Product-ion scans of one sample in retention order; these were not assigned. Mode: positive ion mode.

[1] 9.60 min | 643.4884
133.0881 6
137.1342 5
151.1049 7
162.0998 5
233.0824 7
255.2322 5
259.1397 5
281.2452 6
301.1529 6
310.2772 5
315.1952 7
317.1712 100
318.1781 18
319.1888 8
332.1897 5
333.2070 7
345.2007 5
357.2061 5
359.2190 8
361.2351 6
362.2437 5
640.3903 6
640.8994 6
641.4171 9
641.4782 7
641.5142 9
641.9326 5
643.4851 28

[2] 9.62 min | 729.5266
111.0826 8
139.0756 8
217.1128 8
235.1337 9
247.1344 9
267.0751 8
283.2577 13
305.1668 10
307.1549 8
329.1680 9
401.2296 12
415.2118 9
417.2236 87
418.2279 24
419.2341 14
429.2635 9
443.2414 8
444.2453 11
445.2687 9
447.2972 8
459.3108 10
470.2909 12
471.3760 9
475.3011 8
527.4068 10
726.5406 9
727.5526 29
729.5267 100

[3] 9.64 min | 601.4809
97.0665 6
109.0625 3
145.1024 4
151.0729 5
157.1227 3
159.1174 3
162.0574 3
217.1057 3
233.1686 4
253.2139 3
261.1460 100
262.1488 15
263.1242 4
264.1662 3
269.2494 4
275.1635 10
281.2447 4
283.2610 8
284.2674 5
287.1621 4
307.1347 3
309.2813 4
317.2156 3
343.2233 8
347.2215 14
582.5379 3
599.4564 4
601.4794 48

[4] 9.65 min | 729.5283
193.1228 11
273.1830 11
295.1524 14
307.2669 11
357.2493 11
389.2290 12
391.2054 12
401.2358 22
402.2322 14
411.3569 13
417.2253 52
418.2308 13
419.2393 14
429.2610 33
430.2632 11
435.2980 12
445.2594 11
445.2918 15
447.2818 12
472.3891 13
670.5590 13
672.5231 11
726.5270 19
726.5675 19
727.4031 13
727.4685 32
727.5656 100
729.5286 89

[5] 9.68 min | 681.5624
123.0814 9
135.0821 8
137.1372 7
167.1063 13
205.1635 8
207.1375 14
225.1479 8
233.1738 7
234.1732 8
235.1390 7
255.2300 24
256.2343 8
257.2416 8
283.2642 11
301.2143 8
345.2031 9
363.2479 8
367.2337 7
371.1862 7
385.2438 8
399.2165 16
401.2289 9
551.3264 9
607.3832 8
679.4317 10
679.5455 8
679.5567 11
681.5641 100

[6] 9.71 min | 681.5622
151.1128 18
207.1411 11
221.1541 11
225.1457 17
227.2008 22
231.1775 12
233.1749 15
249.1073 9
255.2317 85
256.2340 34
283.2630 16
284.2626 9
319.2240 20
341.2062 15
345.1986 17
385.2309 28
399.2165 17
401.2402 12
447.2949 9
495.2578 10
505.3400 9
547.0131 9
608.3898 9
679.3152 15
679.3975 10
679.4435 15
679.5452 16
681.5626 100

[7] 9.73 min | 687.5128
117.0910 13
149.0958 14
197.1189 13
233.1746 16
241.0761 14
279.1651 13
283.2644 19
293.1750 13
319.1804 13
319.2316 17
345.2018 16
361.2343 13
375.2128 44
376.2189 22
377.2295 37
378.2290 15
387.2176 15
401.2300 14
403.2451 89
404.2484 42
431.2752 22
471.3768 13
603.9099 15
684.5424 44
685.4255 26
685.5078 40
685.5334 37
687.5178 100

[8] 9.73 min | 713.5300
97.0680 2
100.1210 2
135.1139 3
151.1113 3
205.1625 2
207.1374 3
217.1180 3
281.2437 2
309.2773 3
362.2367 2
365.1654 2
377.2324 8
385.2320 4
400.2189 5
401.1577 3
401.2295 100
402.2332 20
403.2365 7
427.2351 3
428.2481 3
429.2620 3
429.3029 4
430.2708 3
587.4544 5
709.5826 3
710.5963 9
711.5329 6
713.5300 46

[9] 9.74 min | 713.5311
143.1121 2
177.1293 3
183.0971 3
193.0832 2
198.1383 2
217.1181 3
219.1446 2
259.1637 3
309.2806 4
315.1528 4
345.2401 3
361.2369 4
371.2297 3
377.2306 3
385.2393 3
399.2119 3
401.2283 100
402.2344 16
403.2422 8
427.2494 3
429.2634 5
431.2712 2
432.2796 3
587.4588 3
710.5895 6
711.5117 10
711.5974 7
713.5309 44

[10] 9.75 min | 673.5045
237.1038 7
243.1393 14
267.1160 7
281.2474 7
301.1754 18
311.2908 9
317.1676 6
345.2399 11
351.2135 7
359.2191 19
360.2243 7
361.2009 8
361.2318 23
362.2395 6
387.2480 83
388.2550 7
389.2284 28
403.2386 8
415.2867 7
430.3370 6
555.4371 20
556.4414 13
597.4464 9
613.4710 8
646.4216 6
670.5474 7
671.5156 60
673.4988 100

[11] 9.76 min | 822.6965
109.1036 7
181.0942 8
215.1448 6
225.2207 7
235.1682 8
239.2182 6
253.2096 7
255.2314 41
256.2360 10
269.2457 42
277.1823 9
279.1718 6
283.2623 100
284.2654 17
297.2833 6
311.2943 18
312.3105 8
339.3370 7
343.2021 6
361.1996 7
459.2711 7
509.2885 6
513.3252 9
587.4598 7
819.6071 9
820.5922 7
821.0603 9
822.7068 12

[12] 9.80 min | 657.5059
125.0956 3
175.1126 2
273.1828 2
277.1792 2
281.2492 3
297.2800 3
309.2766 11
310.2832 4
317.1222 3
317.1729 100
318.1754 24
319.1764 3
341.2030 3
343.1793 4
345.2022 7
347.2178 10
359.2219 6
361.2361 24
362.2407 4
373.2401 4
587.4608 12
588.4713 4
589.4716 5
599.4622 3
654.5321 10
655.4926 5
655.5346 8
657.5068 35

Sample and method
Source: Homo sapiens
Instrument: maXis
Preparation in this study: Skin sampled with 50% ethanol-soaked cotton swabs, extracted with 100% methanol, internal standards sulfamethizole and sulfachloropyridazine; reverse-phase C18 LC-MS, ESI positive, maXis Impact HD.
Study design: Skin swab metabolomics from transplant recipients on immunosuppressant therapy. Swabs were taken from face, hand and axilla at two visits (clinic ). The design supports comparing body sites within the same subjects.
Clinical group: transplant recipients, chronic illness
Extract: methanol 100%
Material: face skin swab
Method: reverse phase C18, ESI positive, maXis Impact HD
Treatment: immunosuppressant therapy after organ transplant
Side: Left
Time: lab visit
Title: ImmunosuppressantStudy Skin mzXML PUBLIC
